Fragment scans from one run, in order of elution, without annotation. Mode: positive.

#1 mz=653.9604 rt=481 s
{87.050: 19%, 99.087: 15%, 103.043: 28%, 108.090: 21%, 115.078: 30%, 117.096: 100%, 147.071: 12%, 157.107: 24%, 157.125: 20%, 175.137: 49%, 215.152: 15%, 233.177: 41%, 313.201: 19%, 331.212: 19%, 361.186: 18%, 389.248: 19%, 419.227: 28%, 447.292: 25%, 477.269: 31%, 535.314: 12%, 593.358: 28%, 594.350: 12%, 627.425: 45%, 627.924: 20%, 650.433: 30%, 650.961: 12%, 651.093: 11%, 651.397: 26%}

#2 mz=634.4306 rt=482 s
{87.049: 46%, 89.065: 24%, 99.086: 26%, 103.042: 26%, 108.092: 45%, 115.079: 27%, 117.096: 100%, 157.126: 45%, 166.130: 19%, 175.138: 63%, 199.027: 21%, 233.180: 21%, 313.199: 20%, 331.208: 30%, 371.244: 19%, 375.195: 28%, 389.253: 21%, 433.242: 43%, 491.285: 60%, 505.331: 22%, 549.326: 45%, 605.413: 25%, 605.898: 31%, 606.415: 24%, 631.410: 33%, 632.453: 19%}

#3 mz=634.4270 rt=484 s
{99.087: 22%, 103.043: 41%, 115.081: 38%, 117.096: 100%, 157.106: 23%, 157.124: 33%, 175.138: 53%, 186.128: 29%, 313.204: 24%, 371.244: 33%, 375.204: 37%, 433.246: 39%, 447.296: 22%, 491.280: 49%, 549.324: 38%, 550.328: 25%, 605.409: 29%, 605.913: 34%, 606.411: 23%, 607.366: 48%, 631.399: 42%, 631.465: 41%, 632.464: 34%, 632.734: 22%}

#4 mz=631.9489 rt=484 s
{89.065: 31%, 103.044: 56%, 115.079: 63%, 117.095: 92%, 157.107: 69%, 157.129: 38%, 175.139: 72%, 233.179: 47%, 313.198: 33%, 317.159: 31%, 353.229: 41%, 375.200: 88%, 433.235: 52%, 447.295: 37%, 491.280: 65%, 505.349: 33%, 549.316: 56%, 605.415: 87%, 607.369: 78%, 628.420: 100%, 628.933: 35%, 629.420: 50%, 629.464: 36%, 630.436: 31%}

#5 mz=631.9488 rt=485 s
{99.086: 21%, 103.044: 20%, 117.095: 55%, 131.072: 26%, 157.126: 30%, 175.136: 37%, 233.179: 24%, 354.239: 20%, 375.211: 25%, 576.708: 32%, 605.405: 21%, 607.365: 24%, 628.435: 100%, 628.921: 35%, 629.405: 23%}

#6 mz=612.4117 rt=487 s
{117.096: 85%, 175.138: 63%, 279.234: 96%, 313.200: 49%, 389.219: 51%, 447.261: 34%, 505.300: 29%, 563.334: 31%, 583.396: 100%, 583.893: 85%}

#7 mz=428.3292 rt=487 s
{103.059: 8%, 120.086: 100%, 121.088: 13%, 131.052: 4%, 149.090: 4%, 149.137: 5%, 151.080: 7%, 165.096: 25%, 166.091: 41%, 167.094: 5%}

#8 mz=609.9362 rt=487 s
{87.050: 28%, 117.097: 100%, 157.104: 28%, 157.129: 32%, 175.100: 25%, 175.137: 44%, 233.179: 40%, 279.237: 67%, 389.219: 68%, 389.259: 26%, 390.212: 25%, 447.259: 50%, 485.359: 26%, 505.299: 53%, 505.339: 30%, 563.341: 23%, 583.395: 59%, 583.892: 37%, 606.409: 34%, 607.394: 28%, 607.438: 23%}

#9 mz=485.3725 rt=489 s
{321.280: 100%, 322.284: 24%, 323.290: 5%, 341.298: 5%, 482.268: 4%, 482.368: 9%, 483.271: 5%, 483.353: 43%, 483.380: 66%}

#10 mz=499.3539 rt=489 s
{481.328: 41%, 483.343: 15%, 484.345: 15%, 497.361: 100%}

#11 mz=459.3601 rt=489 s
{81.075: 3%, 83.091: 4%, 95.088: 7%, 107.090: 6%, 109.105: 10%, 111.121: 5%, 123.121: 5%, 130.055: 4%, 133.106: 4%, 135.120: 5%, 137.099: 6%, 149.100: 12%, 162.027: 10%, 163.114: 7%, 165.095: 100%, 166.097: 11%, 175.116: 6%, 177.094: 12%, 179.106: 5%, 187.115: 4%, 191.111: 17%, 203.111: 5%, 205.126: 21%, 219.141: 5%, 231.142: 4%, 413.347: 4%, 441.335: 6%, 457.348: 25%}

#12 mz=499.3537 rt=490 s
{165.096: 10%, 441.218: 11%, 481.330: 23%, 496.333: 17%, 497.250: 21%, 497.356: 100%}

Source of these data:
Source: Mus musculus
MS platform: impact
Latitude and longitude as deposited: 32.84 N, 117.26 W
Infection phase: pre
Time: day 0 post-infection
Material: feces
Extract: 50% methanol
Health: healthy
Treatment: uninfected control
Method: LC-MS C18 positive ESI, maXis Impact
Repository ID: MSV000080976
